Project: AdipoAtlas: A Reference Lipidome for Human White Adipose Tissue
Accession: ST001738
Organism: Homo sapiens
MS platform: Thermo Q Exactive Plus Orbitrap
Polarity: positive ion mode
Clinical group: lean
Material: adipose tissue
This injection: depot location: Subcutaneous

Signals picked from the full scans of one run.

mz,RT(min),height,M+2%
186.991,6.07,4.3e6,-
748.990,6.07,3.8e6,-
595.975,6.07,3.7e6,-
335.069,6.07,2.8e6,-
268.991,6.08,9.1e6,-
584.984,6.08,8.2e6,-
432.990,6.08,3.6e6,-
231.084,6.08,3.4e6,-
508.991,6.08,3.4e6,-
350.991,6.08,3.3e6,-
1089.532,6.08,3.2e6,-
898.592,6.08,3.0e6,-
721.018,6.08,2.8e6,-
417.072,6.08,2.7e6,-
667.488,6.08,2.7e6,-
896.576,6.09,4.4e6,-
253.066,6.10,8.6e6,-
953.997,6.11,3.1e6,-
350.991,6.11,2.7e6,-
214.090,6.12,2.5e7,-
814.572,6.12,9.6e6,-
318.075,6.12,5.6e6,-
812.557,6.12,3.2e6,-
817.592,6.12,3.2e6,-
856.583,6.18,3.4e6,-
788.557,6.19,3.9e7,12
766.575,6.19,2.4e7,12
870.560,6.19,1.3e7,-
952.563,6.19,4.4e6,16
913.574,6.19,3.1e6,-
1034.566,6.19,2.8e6,-
262.982,6.21,6.1e6,-
912.570,6.21,5.3e6,-
786.541,6.21,3.6e6,-
996.589,6.21,3.0e6,22
914.586,6.22,1.1e7,16
832.583,6.24,3.5e7,11
830.567,6.24,1.7e7,-
180.979,6.24,3.8e6,-
910.555,6.24,2.7e6,-
828.552,6.25,1.0e7,-
810.601,6.25,3.3e7,13
886.555,6.27,8.5e6,-
198.185,6.27,4.2e6,-
818.567,6.27,4.2e6,-
157.975,6.27,3.2e6,-
790.573,6.28,9.3e6,-
804.552,6.30,5.2e7,7
792.589,6.30,7.6e6,-
816.588,6.30,5.0e6,-
158.027,6.30,2.9e6,-
805.053,6.30,2.9e6,-
782.570,6.31,8.1e7,12
768.591,6.31,1.6e7,-
794.606,6.31,1.0e7,-
770.607,6.31,1.0e7,-
157.975,6.32,4.1e6,-
802.536,6.33,3.3e6,-
812.617,6.34,1.3e7,19
769.594,6.34,8.2e6,-
834.599,6.34,6.3e6,-
772.623,6.34,3.4e6,13
796.623,6.34,3.2e6,13
756.590,6.34,2.8e6,-
157.975,6.38,4.6e6,-
742.575,6.38,5.4e7,-
744.591,6.38,2.5e7,12
764.557,6.38,1.9e7,-
806.567,6.39,2.0e7,-
158.027,6.40,3.6e6,-
808.583,6.41,3.4e7,-
784.585,6.43,6.3e7,-
824.557,6.43,3.8e6,-
740.558,6.43,2.7e6,12
786.601,6.44,1.3e8,-
788.617,6.44,4.4e7,14
198.185,6.44,5.3e6,-
200.997,6.44,3.8e6,-
716.559,6.45,8.5e6,-
774.602,6.45,3.9e6,-
772.585,6.46,4.5e6,-
157.975,6.47,4.8e6,-
198.185,6.51,5.2e6,-
780.551,6.51,3.5e7,-
798.541,6.51,3.1e6,-
760.585,6.52,3.3e8,10
758.570,6.52,2.4e8,-
718.575,6.52,1.6e7,11
770.606,6.52,7.8e6,-
776.598,6.52,7.6e6,-
772.622,6.52,4.6e6,-
157.975,6.55,4.3e6,-
753.613,6.56,1.2e8,10
775.595,6.56,1.6e7,-
746.570,6.56,9.0e6,-
752.607,6.56,7.3e6,-
690.543,6.56,3.9e6,9
732.554,6.57,1.1e8,-
754.536,6.57,1.4e7,-
730.538,6.57,7.8e6,-
763.605,6.57,4.7e6,-
744.554,6.57,3.5e6,-
756.552,6.58,2.0e7,-
744.590,6.58,1.7e7,-
746.606,6.58,1.6e7,9
748.586,6.58,5.7e6,13
734.570,6.59,1.3e8,11
720.554,6.63,1.0e7,12
704.523,6.63,3.7e6,-
706.538,6.66,3.6e7,10
720.590,6.67,9.7e6,11
728.520,6.67,5.7e6,7
270.155,6.70,1.7e7,1
275.110,6.70,2.1e7,1
253.128,6.70,1.9e7,-
297.092,6.71,6.3e6,2
186.996,6.71,2.7e6,-
157.975,6.72,6.0e6,-
214.090,6.73,6.7e7,-
200.997,6.76,4.5e6,-
214.090,6.84,6.8e7,-
180.979,6.86,2.8e6,-
158.013,6.88,3.5e6,-
158.027,6.89,3.9e6,-
518.318,6.90,3.3e6,-
214.090,6.96,6.8e7,-
181.029,7.01,5.8e6,-
214.090,7.06,7.2e7,-
341.119,7.16,2.9e6,-
314.181,7.17,3.6e7,1
319.137,7.17,1.3e7,1
297.155,7.17,9.6e6,1
342.213,7.17,3.1e6,-
181.029,7.19,5.5e6,-
214.090,7.21,7.3e7,-
158.027,7.21,4.2e6,-
216.086,7.21,3.5e6,-
540.331,7.28,4.6e6,-
214.090,7.30,6.4e7,-
181.029,7.32,5.2e6,-
815.700,7.32,4.0e6,-
181.029,7.38,4.8e6,-
214.090,7.46,7.1e7,-
158.027,7.46,4.1e6,-
813.685,7.53,7.4e7,-
811.669,7.53,2.0e7,-
835.667,7.53,6.0e6,-
827.700,7.53,3.3e6,-
426.320,7.53,2.9e6,-
214.090,7.57,7.6e7,-
158.027,7.57,4.4e6,-
705.591,7.59,2.4e7,10
785.654,7.59,2.0e7,-
799.669,7.59,9.3e6,-
815.700,7.61,1.4e7,14
801.685,7.61,1.0e7,14
787.669,7.66,3.2e7,13
738.647,7.66,2.6e7,11
757.622,7.66,5.5e6,-
773.653,7.66,4.4e6,14
759.638,7.67,2.3e7,12
158.027,7.71,4.2e6,-
157.975,7.71,3.5e6,-
181.029,7.71,3.2e6,-
745.622,7.72,3.2e6,12
753.588,7.72,2.8e6,-
731.606,7.72,4.3e7,11
729.591,7.72,1.1e7,-
157.975,7.74,3.5e6,-
717.591,7.77,7.0e6,12
358.207,7.78,2.0e7,1
726.560,7.79,4.6e6,-
158.027,7.81,4.0e6,-
703.575,7.82,2.5e8,10
701.560,7.83,2.2e7,-
184.073,7.83,4.7e6,-
725.557,7.84,1.0e7,-
371.265,7.84,4.0e6,-
689.560,7.85,1.9e7,9
426.358,7.88,7.7e6,3
675.544,7.89,3.4e7,9
164.128,7.91,2.8e6,-
158.027,7.92,4.0e6,-
157.975,7.93,4.2e6,-
158.027,7.97,4.0e6,-
647.513,7.98,5.2e7,7
198.185,7.98,6.8e6,-
562.344,7.98,4.6e6,-
669.494,7.98,5.3e6,7
400.342,8.00,7.4e6,3
403.361,8.01,1.2e7,2
214.090,8.09,8.3e7,-
524.372,8.09,5.6e6,5
158.027,8.09,4.7e6,-
157.975,8.09,4.1e6,-
480.345,8.10,1.2e7,3
584.357,8.10,5.1e6,-
529.400,8.11,1.9e7,5
522.356,8.11,7.1e6,4
551.382,8.11,2.7e6,5
181.029,8.14,4.5e6,-
381.368,8.17,7.8e6,2
520.340,8.20,4.9e6,4
496.340,8.24,2.3e7,4
518.323,8.24,2.9e6,3
157.975,8.26,4.1e6,-
544.340,8.27,1.2e7,-
546.355,8.28,4.8e6,5
524.372,8.30,3.0e7,4
551.382,8.32,9.7e6,-
158.027,8.32,4.8e6,-
529.400,8.33,9.5e7,4
522.356,8.33,3.5e7,4
402.234,8.34,1.5e7,2
528.394,8.34,6.2e6,-
181.029,8.35,3.5e6,-
552.385,8.35,2.7e6,-
214.090,8.37,8.6e7,-
157.975,8.38,4.0e6,-
520.340,8.42,3.0e7,4
542.322,8.42,3.4e6,3
496.340,8.44,1.2e8,4
518.322,8.44,1.3e7,3
534.296,8.44,2.8e6,8
494.325,8.50,5.3e6,-
198.185,8.54,6.8e6,-
482.325,8.54,5.1e6,3
606.370,8.54,5.0e6,-
157.975,8.55,4.1e6,-
181.029,8.58,5.1e6,-
200.997,8.58,3.0e6,-
214.090,8.67,8.3e7,-
158.027,8.68,4.8e6,-
157.975,8.68,4.0e6,-
446.260,8.81,9.7e6,3
157.975,8.81,4.2e6,-
482.361,8.83,2.8e6,5
214.090,8.89,8.0e7,-
628.383,8.91,4.9e6,-
291.236,9.00,5.7e6,-
214.090,9.04,8.4e7,-
214.090,9.11,8.3e7,-
157.975,9.12,4.0e6,-
490.286,9.27,5.6e6,3
157.975,9.32,4.0e6,-
214.090,9.36,8.0e7,-
214.090,9.56,7.5e7,-
650.396,9.59,3.7e6,-
158.027,9.63,4.5e6,-
214.090,9.66,7.8e7,-
158.027,9.70,4.1e6,-
534.313,9.70,3.2e6,6
672.409,9.73,3.2e6,-
214.090,9.77,7.9e7,-
214.090,9.81,7.7e7,-
214.090,9.87,7.7e7,-
158.027,9.91,4.6e6,-
157.975,9.91,3.9e6,-
214.090,9.96,7.7e7,-
214.090,10.03,8.3e7,-
214.090,10.09,7.2e7,-
157.975,10.09,3.8e6,-
214.090,10.20,8.6e7,-
158.027,10.20,4.8e6,-
214.090,10.26,7.4e7,-
157.975,10.26,3.9e6,-
214.090,10.34,8.2e7,-
157.975,10.34,3.9e6,-
157.975,10.50,4.1e6,-
157.975,10.57,3.8e6,-
214.090,10.60,8.2e7,-
181.029,10.66,6.0e6,-
198.186,10.66,7.0e6,-
214.090,10.69,7.8e7,-
214.090,10.79,7.7e7,-
158.027,10.81,4.7e6,-
157.975,10.81,3.9e6,-
214.090,10.97,8.3e7,-
158.027,10.97,4.9e6,-
231.116,10.98,3.7e6,-
216.086,10.99,4.0e6,-
214.090,11.06,8.1e7,-
157.975,11.14,4.0e6,-
198.186,11.16,7.0e6,-
204.123,11.17,3.5e6,1
214.090,11.20,8.1e7,-
157.975,11.30,4.0e6,-
214.090,11.34,8.5e7,-
157.975,11.34,4.2e6,-
198.186,11.36,7.1e6,-
214.090,11.37,7.9e7,-
214.090,11.47,8.8e7,-
158.027,11.50,4.9e6,-
214.090,11.66,7.7e7,-
214.090,11.74,8.4e7,-
214.090,11.77,7.8e7,-
198.185,11.78,7.9e6,-
214.090,11.83,8.2e7,-
158.027,11.83,4.8e6,-
158.013,11.83,4.7e6,1
157.975,11.84,8.6e6,-
200.997,11.85,5.6e6,-
214.090,11.87,7.1e7,-
157.975,11.89,7.8e6,-
214.090,11.96,7.4e7,-
214.090,12.04,7.3e7,-
158.027,12.04,4.7e6,-
157.975,12.08,7.3e6,-
214.090,12.09,6.5e7,-
214.090,12.15,7.9e7,-
157.975,12.15,7.7e6,-
158.027,12.15,5.1e6,-
153.114,12.19,3.9e6,-
198.186,12.27,6.6e6,-
153.114,12.29,4.3e6,-
198.186,12.38,6.6e6,-
151.098,12.48,5.1e6,-
214.090,12.58,7.7e7,-
158.027,12.58,4.8e6,-
153.114,12.63,4.7e6,-
158.027,12.91,5.0e6,-
157.975,12.92,7.1e6,-
214.090,12.94,7.7e7,-
153.114,13.13,5.1e6,-
151.098,13.13,4.6e6,-
214.090,13.17,7.3e7,-
163.098,13.40,5.1e6,-
158.027,13.50,4.8e6,-
151.098,13.53,5.4e6,-
165.114,13.53,4.1e6,-
151.098,13.59,4.6e6,-
151.098,13.61,4.8e6,-
153.114,13.61,4.4e6,-
157.975,13.68,7.8e6,-
157.975,13.72,8.2e6,-
157.975,13.79,1.0e7,-
157.975,13.94,1.5e7,-
158.027,13.98,5.0e6,-
175.985,13.98,4.1e6,-
157.975,14.04,1.7e7,-
157.975,14.10,1.7e7,-
175.985,14.16,5.0e6,-
157.975,14.20,1.9e7,-
159.970,14.22,7.7e6,-
214.090,14.25,7.9e7,-
153.114,14.25,3.1e6,-
181.029,14.29,3.6e6,-
153.114,14.30,3.7e6,-
165.114,14.30,2.9e6,-
157.975,14.31,2.0e7,-
159.970,14.34,8.3e6,-
198.185,14.34,7.0e6,-
158.027,14.34,4.6e6,-
157.975,14.37,1.8e7,-
175.985,14.43,5.4e6,-
157.975,14.44,2.1e7,-
158.027,14.56,4.5e6,-
153.114,14.60,2.9e6,-
199.039,14.62,2.7e6,-
157.975,14.65,2.1e7,38
159.970,14.68,8.5e6,-
158.027,14.68,4.9e6,-
158.027,14.83,4.8e6,-
198.186,14.87,7.3e6,-
158.027,14.94,4.4e6,-
153.114,14.95,2.8e6,-
157.975,14.96,2.1e7,-
